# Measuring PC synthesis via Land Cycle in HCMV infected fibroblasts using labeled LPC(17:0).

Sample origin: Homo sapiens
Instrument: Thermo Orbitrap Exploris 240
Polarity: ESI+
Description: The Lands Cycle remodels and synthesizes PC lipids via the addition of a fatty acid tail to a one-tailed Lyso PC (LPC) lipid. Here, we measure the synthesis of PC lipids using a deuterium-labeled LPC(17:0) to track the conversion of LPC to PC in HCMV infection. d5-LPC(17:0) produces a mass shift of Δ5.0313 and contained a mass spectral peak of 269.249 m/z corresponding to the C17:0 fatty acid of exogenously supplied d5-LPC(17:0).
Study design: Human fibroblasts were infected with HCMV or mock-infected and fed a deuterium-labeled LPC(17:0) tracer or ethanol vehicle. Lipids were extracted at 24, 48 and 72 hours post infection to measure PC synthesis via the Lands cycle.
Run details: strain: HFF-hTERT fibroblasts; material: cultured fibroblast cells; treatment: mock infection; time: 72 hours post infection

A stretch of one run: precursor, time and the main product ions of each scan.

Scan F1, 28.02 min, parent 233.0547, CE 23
very strong (over 50%)	233.054
medium (4 to 15%)	59.889, 88.978, 160.201

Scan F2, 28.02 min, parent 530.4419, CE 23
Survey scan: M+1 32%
very strong (over 50%)	122.146, 143.060, 405.953, 436.302

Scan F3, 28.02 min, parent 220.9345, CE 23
very strong (over 50%)	90.977
strong (15 to 50%)	55.754, 60.700, 63.406, 75.365, 93.691, 110.264, 125.323, 125.690

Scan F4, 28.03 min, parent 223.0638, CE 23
very strong (over 50%)	223.064
strong (15 to 50%)	202.089
medium (4 to 15%)	112.103

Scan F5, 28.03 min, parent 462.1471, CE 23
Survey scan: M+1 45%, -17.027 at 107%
very strong (over 50%)	63.977, 65.896, 93.113, 188.808, 196.123, 391.024

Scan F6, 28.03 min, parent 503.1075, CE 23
very strong (over 50%)	299.062, 415.036
strong (15 to 50%)	68.048, 71.967, 100.897, 132.970, 149.045, 167.055, 175.074, 281.050, 351.925, 372.983, 428.303

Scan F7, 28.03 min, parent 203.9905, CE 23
very strong (over 50%)	203.990
strong (15 to 50%)	64.027, 67.047, 67.049, 133.072, 162.807

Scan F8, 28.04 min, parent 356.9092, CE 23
very strong (over 50%)	56.069, 106.016, 109.085, 202.066

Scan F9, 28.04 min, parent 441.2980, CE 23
very strong (over 50%)	441.296
strong (15 to 50%)	67.074, 70.898, 190.231

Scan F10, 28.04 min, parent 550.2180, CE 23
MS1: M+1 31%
very strong (over 50%)	59.402, 60.524, 60.924, 70.288, 81.767, 82.545, 93.133, 138.694, 145.313, 146.171, 177.708

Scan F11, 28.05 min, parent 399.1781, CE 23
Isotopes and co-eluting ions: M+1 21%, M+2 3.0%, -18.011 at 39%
very strong (over 50%)	399.178
weak (up to 4%)	52.963, 55.003, 62.911, 80.937, 201.760, 217.200, 246.901, 315.200, 341.299, 355.129, 377.319

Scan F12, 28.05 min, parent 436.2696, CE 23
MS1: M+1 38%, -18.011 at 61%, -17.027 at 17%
very strong (over 50%)	69.502, 75.834, 137.455, 215.658, 233.539, 274.334

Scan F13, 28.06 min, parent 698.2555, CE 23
very strong (over 50%)	221.084, 239.095, 295.103, 369.122
strong (15 to 50%)	121.999, 135.990, 313.113, 398.376, 490.725

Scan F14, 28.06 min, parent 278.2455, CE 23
very strong (over 50%)	53.244, 60.236, 64.215, 75.436, 116.467, 137.780, 184.005, 203.413, 231.429, 278.245

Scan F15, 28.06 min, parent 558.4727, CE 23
very strong (over 50%)	83.172, 85.920, 103.437, 113.621, 136.676, 169.286, 169.710, 222.122, 410.923

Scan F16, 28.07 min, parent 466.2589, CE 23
very strong (over 50%)	91.941, 120.029, 146.185, 160.016, 199.889, 202.066

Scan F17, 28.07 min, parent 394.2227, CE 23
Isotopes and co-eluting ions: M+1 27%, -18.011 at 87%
very strong (over 50%)	145.063, 275.129, 299.352

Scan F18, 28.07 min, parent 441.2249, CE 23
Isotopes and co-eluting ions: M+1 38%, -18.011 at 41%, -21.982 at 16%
very strong (over 50%)	441.225
weak (up to 4%)	106.048, 110.053, 379.971, 420.885

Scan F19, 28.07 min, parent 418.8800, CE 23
very strong (over 50%)	58.186, 59.839, 60.988, 66.465, 68.529, 110.685, 112.412, 129.281, 187.373, 190.610, 235.165, 235.651, 260.440, 287.427, 383.692

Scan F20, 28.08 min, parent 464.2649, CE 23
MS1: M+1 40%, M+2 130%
very strong (over 50%)	55.910, 64.908, 72.082, 97.872, 191.079, 229.200, 235.016, 300.234, 375.356, 440.346, 443.712, 448.844

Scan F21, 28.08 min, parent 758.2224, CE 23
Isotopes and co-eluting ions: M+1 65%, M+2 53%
very strong (over 50%)	299.062, 429.088, 503.107
strong (15 to 50%)	239.095, 281.051, 355.070, 359.029, 415.036
medium (4 to 15%)	88.978, 149.045, 167.055, 184.073, 221.085, 225.043, 238.227, 295.103, 341.019, 758.221

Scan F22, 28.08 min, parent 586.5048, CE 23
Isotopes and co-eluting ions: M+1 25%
very strong (over 50%)	77.432, 212.549

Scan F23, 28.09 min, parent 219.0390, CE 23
very strong (over 50%)	219.038
strong (15 to 50%)	202.066
medium (4 to 15%)	50.056, 178.121

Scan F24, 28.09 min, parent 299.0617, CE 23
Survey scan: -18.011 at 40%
very strong (over 50%)	73.071, 202.066, 211.801, 299.062
strong (15 to 50%)	70.895, 154.056, 268.267

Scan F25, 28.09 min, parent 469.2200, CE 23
very strong (over 50%)	469.220
strong (15 to 50%)	112.120, 139.090, 176.128, 198.078, 234.833, 265.044, 376.116

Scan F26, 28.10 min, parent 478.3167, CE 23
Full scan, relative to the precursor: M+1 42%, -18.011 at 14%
very strong (over 50%)	76.022, 78.918, 181.006, 247.026, 279.269, 420.679, 427.747

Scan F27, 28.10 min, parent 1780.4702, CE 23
very strong (over 50%)	202.066, 202.389, 499.851, 731.433, 974.428

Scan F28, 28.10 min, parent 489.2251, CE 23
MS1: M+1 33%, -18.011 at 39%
very strong (over 50%)	489.224
medium (4 to 15%)	94.913, 193.064, 203.235, 238.204, 380.355, 400.985, 402.420, 475.099

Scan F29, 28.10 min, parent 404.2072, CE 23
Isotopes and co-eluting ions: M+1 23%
very strong (over 50%)	62.028, 88.978, 97.025, 105.097, 144.047, 195.966, 202.829, 287.228

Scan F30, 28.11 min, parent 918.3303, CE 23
very strong (over 50%)	183.095, 325.115, 371.703, 422.265, 560.337, 878.511
